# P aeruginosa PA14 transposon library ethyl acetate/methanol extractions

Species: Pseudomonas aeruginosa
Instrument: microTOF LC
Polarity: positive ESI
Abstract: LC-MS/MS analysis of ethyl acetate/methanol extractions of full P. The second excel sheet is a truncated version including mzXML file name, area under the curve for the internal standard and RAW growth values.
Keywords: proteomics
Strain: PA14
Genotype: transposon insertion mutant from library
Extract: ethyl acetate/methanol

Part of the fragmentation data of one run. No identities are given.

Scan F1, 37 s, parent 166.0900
77.0388/140 91.0545/93 93.0710/30 95.0472/51 103.0551/999 104.0579/50 105.0476/107 119.0742/26 120.0828/781 121.0850/66

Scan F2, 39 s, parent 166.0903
77.0403/148 79.0549/71 91.0537/105 93.0683/57 95.0492/32 103.0550/999 104.0587/74 105.0450/211 120.0827/737 121.0851/98

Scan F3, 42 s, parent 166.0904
77.0391/105 91.0544/102 93.0714/35 95.0484/88 103.0554/999 104.0586/85 105.0463/94 118.0681/31 120.0820/784 121.0833/82

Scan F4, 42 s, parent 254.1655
70.0679/93 98.0585/85 125.0718/230 127.0742/81 150.0882/85 153.0700/85 167.1212/276 195.1124/999 196.1121/257 197.1156/78

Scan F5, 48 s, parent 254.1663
70.0678/46 98.0594/102 100.0756/46 122.1024/61 167.1184/144 194.1326/56 195.1116/999 196.1184/75 220.1022/47 254.1652/72

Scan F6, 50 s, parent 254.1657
70.0678/52 98.0625/90 125.0703/270 167.1183/201 168.1209/83 185.1072/52 194.1289/75 195.1128/999 196.1182/110 202.1309/63

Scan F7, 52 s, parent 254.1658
84.0801/150 98.0623/194 116.0652/90 125.0753/95 141.0611/75 167.1180/219 168.1175/80 195.1119/999 196.1185/178 237.1276/67

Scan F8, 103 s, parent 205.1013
115.0527/255 116.0635/158 117.0576/221 118.0649/534 130.0691/205 142.0636/252 143.0729/462 144.0795/354 146.0590/999 170.0576/188

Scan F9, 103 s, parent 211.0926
109.0474/135 110.0726/266 142.0471/194 168.0681/999 169.0781/118 181.0801/131 182.0819/240 183.0925/417 184.0944/156 196.0640/476

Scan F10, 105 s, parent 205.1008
115.0560/314 117.0632/314 118.0648/999 142.0657/290 143.0733/405 144.0790/609 146.0592/547 147.0640/343 159.0936/316 170.0625/311

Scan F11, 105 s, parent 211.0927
110.0782/105 162.1022/82 168.0691/999 169.0668/224 181.0718/92 182.0853/222 183.0932/690 184.1011/142 190.0397/90 196.0677/521

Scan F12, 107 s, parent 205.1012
115.0555/244 116.0534/239 117.0590/236 118.0661/769 132.0809/298 142.0655/390 143.0744/643 144.0794/605 146.0618/999 170.0590/495

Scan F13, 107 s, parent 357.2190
70.0680/232 86.0985/125 87.8979/79 130.0469/106 147.0788/463 165.0942/81 178.0401/89 185.1626/149 227.1033/317 244.1285/999

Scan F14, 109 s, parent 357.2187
70.0662/251 86.0969/122 116.0657/113 130.0540/321 147.0775/344 188.0644/155 205.0968/128 227.1049/134 244.1297/999 245.1317/369

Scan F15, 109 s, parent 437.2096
136.0742/380 146.0558/66 164.0641/80 188.0714/167 202.0888/84 203.1030/999 205.0927/74 207.1107/446 226.1293/80 235.1042/76

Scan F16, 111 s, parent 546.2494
157.0999/245 185.0907/542 187.1046/217 199.1104/95 215.1182/97 230.1151/251 235.0946/520 314.1327/105 332.1457/999 333.1463/126

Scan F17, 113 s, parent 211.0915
168.0682/596 169.0705/114 182.0866/61 183.0907/346 184.0922/42 193.0721/27 194.0854/27 196.0633/439 197.0683/70 211.0878/999

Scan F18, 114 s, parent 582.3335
129.1025/762 167.0797/173 215.1384/999 240.1316/513 250.1193/89 326.2050/107 343.2324/373 350.1768/156 351.1743/142 368.1875/169

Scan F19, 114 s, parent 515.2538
84.0452/239 141.1050/239 147.0817/167 155.0795/410 169.1006/275 186.1210/832 215.1362/252 244.1250/357 302.1368/999 303.1337/190

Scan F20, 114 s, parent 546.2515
70.0680/146 185.0909/109 187.1029/177 203.0996/232 215.1386/999 216.1441/201 230.1159/599 235.0943/138 316.1842/133 332.1395/184

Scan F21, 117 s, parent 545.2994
119.0819/151 181.0912/117 195.0810/143 215.1389/999 216.1434/175 230.1138/865 231.1189/101 298.1727/105 316.1862/125 331.1569/120

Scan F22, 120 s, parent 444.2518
130.0505/200 147.0740/262 173.1261/276 185.1644/113 213.1000/214 226.1109/113 230.1161/285 231.1017/285 244.1313/999 245.1342/163

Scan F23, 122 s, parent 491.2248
147.0747/110 171.0742/308 181.0649/113 182.0447/802 217.1286/208 229.1533/999 230.1558/216 244.1275/293 263.0702/201 341.1841/236

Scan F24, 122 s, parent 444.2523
147.0773/180 148.0810/116 173.1311/287 185.1598/94 200.1456/93 227.1076/128 231.0973/167 244.1293/999 245.1184/103 261.1109/125

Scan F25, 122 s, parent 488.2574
147.0763/234 171.0763/312 176.0385/242 182.0448/709 215.1352/173 217.1351/202 229.1545/999 240.1014/197 244.1288/512 341.1774/639

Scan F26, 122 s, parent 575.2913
115.0857/164 120.0821/188 126.0518/188 217.1317/580 218.1338/176 226.1202/170 244.1282/343 245.1256/310 331.1602/468 428.2128/999

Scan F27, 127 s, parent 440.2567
167.0853/463 184.1067/540 195.0761/420 196.0595/351 212.1045/999 213.0880/420 229.1507/347 230.1246/459 300.1698/262 327.1708/486

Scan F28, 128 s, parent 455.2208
70.0644/129 169.1311/90 185.1564/56 195.0719/97 211.1428/114 213.0796/82 214.1520/58 215.1385/999 245.1102/210 320.1282/58

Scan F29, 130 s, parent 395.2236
70.0661/220 110.0739/762 155.0940/340 217.1136/625 235.1196/170 248.1117/174 249.0985/487 266.1263/999 328.1429/199 345.1707/160

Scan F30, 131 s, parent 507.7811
110.0711/225 217.1195/999 266.1258/371 314.1697/819 328.1752/194 345.1685/490 363.1797/254 473.2214/328 474.2065/430 475.2052/195

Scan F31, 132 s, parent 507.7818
155.0948/256 181.0961/175 217.1193/999 266.1287/339 314.1714/438 345.1688/301 346.1561/166 363.1796/315 473.2283/168 474.2108/283

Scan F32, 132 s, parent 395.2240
70.0629/86 110.0715/418 155.0956/263 156.0917/131 183.1508/162 217.1178/334 249.1004/216 266.1232/999 267.1294/209 363.1805/80

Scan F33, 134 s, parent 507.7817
110.0733/232 191.0814/244 213.1204/240 217.1174/999 235.1184/225 266.1227/308 314.1719/554 346.1515/327 363.1738/415 474.2132/380

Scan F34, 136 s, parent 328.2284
70.0611/84 84.0415/77 116.0699/107 126.0563/95 180.0443/77 183.1446/165 208.1014/107 215.1385/999 229.1552/979 230.1597/221

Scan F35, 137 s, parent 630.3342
147.0772/89 217.1197/49 227.1031/67 240.1368/53 244.1289/999 245.1303/107 337.1905/61 369.1844/65 387.2042/58 391.1980/109

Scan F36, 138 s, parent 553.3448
70.0660/26 130.0513/32 147.0772/132 183.1496/122 211.1449/270 227.1039/43 244.1305/999 245.1322/116 310.2138/41 343.1983/31

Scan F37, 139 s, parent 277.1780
70.0669/459 84.0461/268 86.0974/682 130.0487/258 147.0751/379 169.1323/575 183.1493/684 211.1468/999 227.1069/223 244.1317/324

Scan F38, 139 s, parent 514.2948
155.0831/391 169.1317/265 187.0684/247 197.1300/242 243.1354/437 284.1254/999 318.1638/191 383.2054/163 415.2202/994 416.2296/192

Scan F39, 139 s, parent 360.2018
86.0965/82 114.0554/100 116.0790/115 173.0785/82 189.1442/85 218.0928/82 229.1540/999 230.1549/217 263.1361/202 296.1739/82

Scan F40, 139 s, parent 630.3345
120.0679/92 183.1529/140 228.1095/94 244.1291/999 245.1323/225 391.1971/115 415.2102/156 416.1928/94 627.2968/103 630.3322/96

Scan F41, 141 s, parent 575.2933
120.0813/189 217.1330/999 218.1358/107 226.1190/263 234.1109/116 245.1263/552 331.1623/437 332.1699/101 428.2126/921 429.2113/216

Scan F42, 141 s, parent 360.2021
104.0538/83 116.0721/76 120.0795/83 181.0967/86 183.1515/137 213.1140/69 217.1379/69 229.1549/999 230.1604/129 263.1381/117

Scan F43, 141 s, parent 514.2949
155.0826/381 156.0810/185 187.0720/384 197.1326/176 229.1539/384 243.1364/286 244.1311/277 284.1240/999 415.2127/602 416.2217/189

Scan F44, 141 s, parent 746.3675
217.1326/713 226.1542/142 244.1653/999 245.1308/168 259.0713/139 356.1204/107 475.1958/160 488.2827/124 682.3575/366 683.3498/172

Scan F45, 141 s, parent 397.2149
110.0697/174 143.1223/74 183.1461/132 195.0775/72 199.1053/72 229.1568/999 230.1553/122 249.0950/85 266.1208/144 267.1282/94

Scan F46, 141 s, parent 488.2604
120.0817/243 147.0738/159 183.1493/82 217.1329/577 218.1343/150 244.1284/999 245.1237/356 279.1339/77 341.1810/645 342.1837/99

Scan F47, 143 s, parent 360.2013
70.0659/125 104.0545/124 120.0751/29 183.1516/73 201.1059/27 229.1552/999 230.1575/56 231.1693/29 263.1363/60 312.1889/29

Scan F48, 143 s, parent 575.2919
120.0816/124 198.1219/106 216.0986/117 217.1350/537 226.1135/236 245.1273/407 323.1745/163 331.1626/421 428.2144/999 429.2115/191

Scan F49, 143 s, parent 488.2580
120.0802/198 126.0562/191 147.0818/167 217.1315/724 218.1344/106 233.1263/122 244.1288/999 245.1282/343 341.1826/859 342.1793/126

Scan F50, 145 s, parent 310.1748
70.0674/305 104.0548/192 120.0828/431 130.0825/174 147.1136/352 209.1232/178 217.1331/647 226.1563/216 244.1656/999 300.1696/249

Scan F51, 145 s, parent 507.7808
153.1018/279 213.1199/214 217.1159/999 266.1217/544 300.1714/258 314.1711/292 346.1509/207 363.1730/258 446.2175/241 473.2172/347

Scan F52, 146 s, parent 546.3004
116.0724/119 136.0728/79 233.1281/999 234.1326/219 242.1404/79 261.1247/645 268.1708/84 279.1344/141 289.1527/94 376.1833/125

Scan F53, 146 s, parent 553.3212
120.0816/273 184.1097/165 211.1386/205 212.1044/511 229.1557/955 230.1164/999 245.1134/202 267.1356/165 309.1606/191 343.1943/163

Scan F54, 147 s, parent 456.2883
70.0680/275 169.1337/347 197.1290/491 198.1248/574 226.1194/916 242.1491/347 243.1333/371 260.1530/251 340.1829/291 357.2076/999

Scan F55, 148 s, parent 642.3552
115.0857/207 143.1203/185 226.1151/546 227.1235/220 254.1472/204 327.1759/255 355.1620/153 357.1660/172 375.1930/188 472.2374/999

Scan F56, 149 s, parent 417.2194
120.0828/69 127.0871/489 155.0829/999 156.0849/100 217.1300/100 245.1248/89 263.1344/81 264.1404/75 274.1572/108 302.1482/111

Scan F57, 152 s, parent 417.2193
70.0626/111 116.0724/105 120.0800/95 127.0855/667 155.0816/999 156.0813/225 183.0670/69 217.1311/103 274.1506/113 284.1282/63

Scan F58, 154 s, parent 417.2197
120.0833/132 127.0883/462 150.0727/85 155.0798/999 209.1414/88 213.0306/101 217.1369/98 258.1561/85 267.9243/101 274.1538/106

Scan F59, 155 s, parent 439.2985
70.0675/135 86.0970/142 98.0598/114 183.1494/292 195.1120/75 211.1433/204 229.1541/999 230.1568/111 326.2041/657 327.2094/111

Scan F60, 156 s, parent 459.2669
70.0679/42 98.0600/55 167.1138/79 169.1342/189 195.1082/47 197.1271/151 263.1376/999 264.1415/90 360.1929/554 361.1957/65

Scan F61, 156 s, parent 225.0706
84.0802/64 128.0572/87 152.0509/117 153.0508/61 179.0596/999 180.0578/163 181.0631/54 207.0536/984 208.0612/89 212.0590/92

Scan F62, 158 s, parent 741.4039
155.0816/279 183.1477/212 217.1299/194 230.1173/999 302.1459/183 337.2230/295 365.2203/295 484.2921/807 512.2911/746 594.3218/198

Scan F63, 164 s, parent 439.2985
70.0660/97 86.0976/140 116.0717/173 183.1494/747 184.1521/68 211.1451/999 212.1496/72 229.1544/281 324.2270/59 326.2072/158

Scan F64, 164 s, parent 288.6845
86.1027/98 110.0710/999 111.0796/107 161.1059/76 178.1335/604 181.1088/89 206.1203/98 223.1558/428 234.1151/106 251.1493/176

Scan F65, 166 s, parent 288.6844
70.0707/132 86.0969/241 110.0729/999 116.0726/223 178.1349/829 181.1064/129 206.1282/268 223.1548/872 251.1525/313 252.1542/152

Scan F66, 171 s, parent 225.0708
152.0546/129 153.0472/131 170.0626/73 178.0316/91 179.0590/999 180.0583/257 181.0746/57 197.0678/100 207.0522/566 208.0567/176

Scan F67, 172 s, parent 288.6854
70.0659/195 95.0575/143 110.0728/999 111.0768/98 116.0726/261 178.1338/667 179.1364/143 223.1565/547 224.1624/104 251.1541/194

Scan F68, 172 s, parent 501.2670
155.0819/135 183.1479/295 184.0740/249 217.1298/157 229.0960/246 230.1126/999 252.1348/142 261.1256/226 337.2283/341 365.2139/137

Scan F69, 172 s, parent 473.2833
181.1147/91 183.1473/136 217.1351/599 218.1356/83 229.1536/999 230.1636/148 245.1221/123 246.0638/78 342.1346/81 376.2252/106

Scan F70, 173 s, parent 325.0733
95.0713/72 146.0256/364 159.0575/70 160.0530/82 172.0439/399 180.0441/84 190.0309/999 191.0284/134 194.0738/82 226.1799/72

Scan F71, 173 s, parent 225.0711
84.9592/61 95.0464/66 130.0420/60 152.0516/97 153.0448/108 179.0584/999 180.0606/266 181.0716/211 207.0560/471 208.0547/110

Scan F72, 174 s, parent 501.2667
155.0809/418 183.1494/278 213.0889/464 217.1335/326 230.1129/999 233.1273/207 245.1264/236 252.1358/231 261.1209/169 337.2226/218

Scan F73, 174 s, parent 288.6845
70.0659/101 86.0969/180 110.0723/936 111.0742/163 116.0708/196 178.1322/999 206.1297/114 223.1546/519 224.1619/119 251.1491/373

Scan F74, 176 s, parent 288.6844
70.0700/195 86.0969/149 93.0422/160 110.0723/999 111.0769/117 116.0672/242 178.1352/420 206.1386/117 223.1502/542 251.1519/172

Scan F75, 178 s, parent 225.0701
152.0523/44 153.0445/78 170.0907/32 179.0605/999 180.0629/331 181.0778/55 184.0774/39 196.0904/71 207.0544/383 208.0622/29

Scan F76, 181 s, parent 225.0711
146.0707/33 152.0502/72 153.0488/59 171.0510/33 179.0597/999 180.0596/148 181.0780/48 207.0545/404 208.0564/73

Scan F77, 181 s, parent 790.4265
120.0819/103 229.1554/257 233.1248/223 245.1269/118 261.1205/194 286.1738/236 383.2280/999 384.2278/98 530.2960/136 790.4150/147

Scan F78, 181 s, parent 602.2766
116.0709/108 121.0827/101 167.0817/108 215.0818/147 217.1338/999 218.1385/103 245.1286/248 246.1242/96 263.1392/400 340.1289/626

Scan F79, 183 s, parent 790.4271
120.0793/104 229.1546/592 233.1294/203 261.1223/131 286.1763/316 383.2289/999 384.2308/227 390.1782/113 408.1905/123 530.3036/119

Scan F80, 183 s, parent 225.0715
120.9495/28 153.0484/51 171.0533/52 179.0605/999 180.0643/100 181.0739/96 196.0897/44 197.0740/57 207.0544/235 208.0586/59

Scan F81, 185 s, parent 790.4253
155.0798/285 229.1556/755 230.1528/126 233.1311/365 261.1249/325 286.1766/368 383.2255/999 384.2299/301 408.1926/156 530.2914/202

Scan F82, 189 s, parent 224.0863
152.0486/122 153.0446/96 170.0611/36 179.0606/999 180.0631/185 181.0761/115 196.0866/37 197.0744/46 207.0560/444 208.0569/57

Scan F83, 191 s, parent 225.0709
95.0526/36 129.0433/31 152.0521/84 153.0435/55 179.0607/999 180.0617/213 181.0718/52 196.0684/32 207.0548/357 208.0623/56

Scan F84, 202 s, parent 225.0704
152.0495/72 153.0489/34 171.0538/46 172.0613/30 179.0602/999 180.0626/133 197.0721/59 207.0568/445 208.0574/73 225.0685/89

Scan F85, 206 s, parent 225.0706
152.0503/81 153.0466/38 179.0607/999 180.0628/144 197.0701/46 207.0555/373 208.0574/70

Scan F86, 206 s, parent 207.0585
130.0371/201 146.0632/131 152.0546/77 153.0386/140 154.0533/80 179.0613/999 179.8114/45 180.0655/217 198.0834/73 199.1253/89

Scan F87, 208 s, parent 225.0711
152.0498/70 153.0451/44 170.0604/26 179.0616/999 180.0626/134 197.0699/29 207.0565/346 208.0611/69

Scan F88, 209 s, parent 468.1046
159.0253/82 207.0572/142 209.0585/77 219.0188/73 225.0567/142 239.0951/75 244.1712/77 247.0477/999 253.0446/153 358.2472/105

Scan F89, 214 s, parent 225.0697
128.0531/55 154.0443/66 155.0793/82 159.0571/50 172.0694/66 176.0044/64 179.0606/999 184.0781/152 196.0163/57 207.0561/225

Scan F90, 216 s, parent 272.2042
159.0678/403 160.0779/80 167.0819/58 172.0673/121 175.0928/56 184.0749/372 185.0777/172 188.0722/90 270.1822/521 272.2003/999

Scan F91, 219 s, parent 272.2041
145.0943/147 159.0708/375 168.0719/193 172.0732/396 173.0769/173 184.0734/569 185.0839/312 188.0679/118 270.1851/765 272.2015/999

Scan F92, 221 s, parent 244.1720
120.0795/53 146.0553/94 159.0676/370 172.0803/240 174.0530/105 175.0608/92 176.0680/56 184.0771/120 188.0763/53 244.1692/999

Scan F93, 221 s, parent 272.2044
159.0684/377 160.0716/220 168.0819/116 172.0738/100 182.0849/65 184.0753/368 185.0775/210 186.0887/97 270.1817/495 272.2011/999

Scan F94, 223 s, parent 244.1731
101.9463/64 159.0692/433 172.0770/120 173.0752/117 175.0642/89 184.0718/76 185.0885/109 199.0806/53 242.1528/124 244.1706/999

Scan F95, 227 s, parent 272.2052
146.0477/91 159.0679/511 160.0756/99 168.0717/91 172.0718/297 184.0734/600 185.0844/220 186.0829/190 200.1157/104 270.1872/999

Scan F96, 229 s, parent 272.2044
159.0678/386 160.0723/148 168.0882/57 172.0760/193 175.0587/82 184.0714/218 185.0782/125 186.0914/94 270.1907/312 272.2014/999

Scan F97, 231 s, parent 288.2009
159.0673/390 160.0746/80 172.0775/194 175.0640/73 183.0648/72 185.0784/57 270.1853/999 271.1886/308 286.1736/128 288.1973/296

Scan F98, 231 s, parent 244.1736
159.0687/448 160.0722/210 172.0727/278 173.0798/82 175.0634/67 184.0759/175 185.0802/106 198.0946/76 242.1541/172 244.1704/999

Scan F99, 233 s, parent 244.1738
158.0620/88 159.0684/999 160.0700/218 168.0821/73 172.0739/468 175.0596/211 184.0743/240 185.0843/130 198.0831/81 242.1540/181

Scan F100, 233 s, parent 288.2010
132.0286/206 159.0659/888 172.0760/455 175.0615/476 184.0758/296 186.0545/597 198.0852/338 270.1803/666 271.1918/227 286.1770/999
